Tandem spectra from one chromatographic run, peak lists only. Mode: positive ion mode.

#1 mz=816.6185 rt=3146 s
184.0156; 187
629.6688; 157
630.6960; 250
631.6678; 999
633.5407; 56
675.6971; 37
718.5947; 191
757.5445; 423
758.6702; 283
798.7752; 57
799.8004; 70

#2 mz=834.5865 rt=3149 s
183.9685; 999
184.9529; 220
185.9357; 74
207.9763; 25
627.5834; 39
649.5264; 168
747.5080; 64

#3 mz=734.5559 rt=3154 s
184.0207; 999
184.9997; 273
186.0238; 103

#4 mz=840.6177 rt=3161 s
629.6400; 63
653.6548; 108
654.6957; 189
655.6584; 999
656.4866; 22
699.5889; 30
781.6808; 29
782.6677; 435
822.7219; 30

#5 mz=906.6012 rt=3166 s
308.0303; 278
429.0170; 68
478.2831; 110
526.4643; 469
527.4188; 101
601.6309; 46
649.3140; 54
650.3044; 384
651.4284; 48
845.8549; 70
846.5330; 999
847.6154; 206
888.7065; 133
889.7067; 60

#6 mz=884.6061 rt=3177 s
184.0666; 90
478.4876; 104
502.3391; 433
503.3619; 61
504.3936; 104
599.7548; 56
605.6851; 71
627.6024; 74
628.4066; 305
630.4666; 52
824.5789; 999
825.5538; 149
866.7786; 135
867.7066; 64

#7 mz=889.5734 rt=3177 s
95.0851; 48
97.1006; 21
109.1010; 32
203.0522; 60
265.0079; 69
283.0185; 999
284.0220; 308
285.0230; 184
605.5505; 27
606.5541; 47
607.5548; 107

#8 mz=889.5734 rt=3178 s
282.9802; 999
284.0117; 354
284.9789; 196
341.3268; 31
583.4861; 41
605.5439; 95
606.6333; 113
607.6471; 364
627.7162; 85
628.6711; 134
629.6011; 710
647.7253; 79
758.6504; 40
871.7955; 45

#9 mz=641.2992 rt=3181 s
249.1621; 52
267.1937; 779
339.9731; 346
621.9645; 21
622.8480; 53
624.1798; 999

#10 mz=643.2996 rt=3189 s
249.2598; 54
267.2172; 521
269.2944; 152
340.0701; 119
341.0854; 72
341.9866; 123
359.3927; 39
624.4080; 90
625.6648; 223
626.3192; 999

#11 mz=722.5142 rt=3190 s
184.0487; 559
185.0573; 115
186.0404; 21
266.3051; 22
359.3106; 316
362.3134; 53
364.2905; 999
597.6072; 66
598.5959; 49
704.6010; 159

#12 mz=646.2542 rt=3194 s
151.0621; 144
267.2084; 295
303.2698; 161
342.3205; 137
360.3527; 150
361.4252; 241
364.2928; 144
516.5518; 123
587.9481; 290
589.5018; 204
616.4582; 122
627.6418; 499
628.6570; 999
629.5610; 309

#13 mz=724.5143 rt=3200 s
184.0350; 54
185.0198; 29
186.0782; 23
266.2725; 24
267.2160; 28
359.2787; 228
360.2902; 344
361.3047; 176
364.3050; 868
365.2961; 999
366.2806; 442
599.5649; 24
705.6080; 180
706.5915; 286

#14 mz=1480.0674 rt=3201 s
720.6613; 520
721.6918; 696
722.7079; 381
734.6939; 97
735.7202; 120
736.6975; 74
758.6711; 456
759.6693; 999
760.6849; 485
772.7458; 70
773.7604; 140
774.8464; 103
904.7478; 55
1421.2928; 110

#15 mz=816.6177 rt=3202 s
183.9786; 122
605.6089; 999
617.6981; 70
629.6959; 92
630.6010; 139
631.6578; 795
675.7166; 68
718.5880; 181
756.7349; 65
757.6158; 335
758.6600; 330
798.7490; 63
799.7730; 28

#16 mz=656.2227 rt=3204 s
237.0363; 132
238.0312; 83
311.0948; 22
372.2267; 25
607.5228; 117
608.2128; 999

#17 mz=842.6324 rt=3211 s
183.9915; 249
631.7507; 29
643.6785; 25
655.6692; 139
656.7535; 178
657.6790; 999
659.6824; 29
782.6403; 42
783.6333; 123
784.7805; 252
824.8298; 40

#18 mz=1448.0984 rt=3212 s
690.6482; 772
704.6599; 102
758.6843; 999
772.7045; 140
873.6860; 38
941.7428; 78
1389.1144; 51

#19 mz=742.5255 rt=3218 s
95.0851; 24
146.9817; 52
184.0730; 999
203.1792; 23
204.1826; 21
313.2732; 94
314.2769; 134
315.2796; 60
537.4866; 27
559.4689; 33
599.5032; 24
600.5064; 34
601.5089; 284

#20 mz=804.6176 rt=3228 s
95.0854; 23
102.0548; 31
146.9817; 107
184.0732; 999
265.2521; 25
599.5018; 39
605.5497; 345
621.4844; 275
745.4790; 51

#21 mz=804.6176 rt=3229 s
184.0081; 66
605.0596; 38
605.6979; 999
619.7032; 25
621.6342; 58
649.7487; 29
744.6763; 65
745.6508; 351
746.6975; 897

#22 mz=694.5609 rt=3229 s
124.9998; 27
184.0732; 999
185.0767; 256
186.0775; 106

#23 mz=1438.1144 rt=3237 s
690.6481; 35
691.8606; 74
692.6436; 999
693.5822; 26
706.6111; 110
746.6332; 747
747.6150; 68
760.6482; 149
875.6514; 31
929.6479; 110
1379.0938; 50

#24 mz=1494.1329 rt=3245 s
98.9837; 38
124.9996; 107
184.0730; 999
185.0766; 121
186.0773; 24

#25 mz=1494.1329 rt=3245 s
746.6624; 589
747.6263; 999
748.6230; 556
760.6963; 92
761.6368; 149
762.6449; 96
929.7542; 22
930.7209; 59
931.6958; 37
1435.0740; 48

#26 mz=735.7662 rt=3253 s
124.9996; 26
184.0730; 999
185.0768; 151
186.0776; 55
368.3880; 274

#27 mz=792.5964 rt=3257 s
184.0390; 460
605.6665; 31
606.7162; 56
607.6547; 254
651.6074; 999
652.3074; 24

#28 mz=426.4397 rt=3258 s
170.1089; 162
259.2399; 44
268.3337; 58
296.3593; 410
366.2986; 33
408.4953; 999
409.4646; 326

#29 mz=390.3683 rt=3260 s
151.8593; 8
161.9203; 7
248.9464; 7
292.2994; 338
330.9619; 19
360.9350; 7
390.3703; 999

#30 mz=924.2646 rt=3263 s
149.0448; 100
221.0842; 60
223.0631; 166
225.0426; 73
266.9987; 155
281.0504; 278
285.0093; 255
299.0616; 196
341.0172; 451
355.0693; 999
359.0279; 270
371.1007; 60
415.0375; 57
429.0887; 151

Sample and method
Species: Homo sapiens
MS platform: LTQ Orbitrap Velos
Study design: Human Calu-3 2B4 lung cells were mock-treated or infected with MERS-CoV variants (icMERS, RFP-reporter, and deletion mutants delta16, delta35, delta4b) and sampled over a time course. Lipid extracts were analysed to study the host lipidome response to infection.
Treatment: MERS-CoV delta35 mutant infection
Method: lipidomics, positive mode
Material: Calu-3 2B4 cells
Time: 7 hours
Study: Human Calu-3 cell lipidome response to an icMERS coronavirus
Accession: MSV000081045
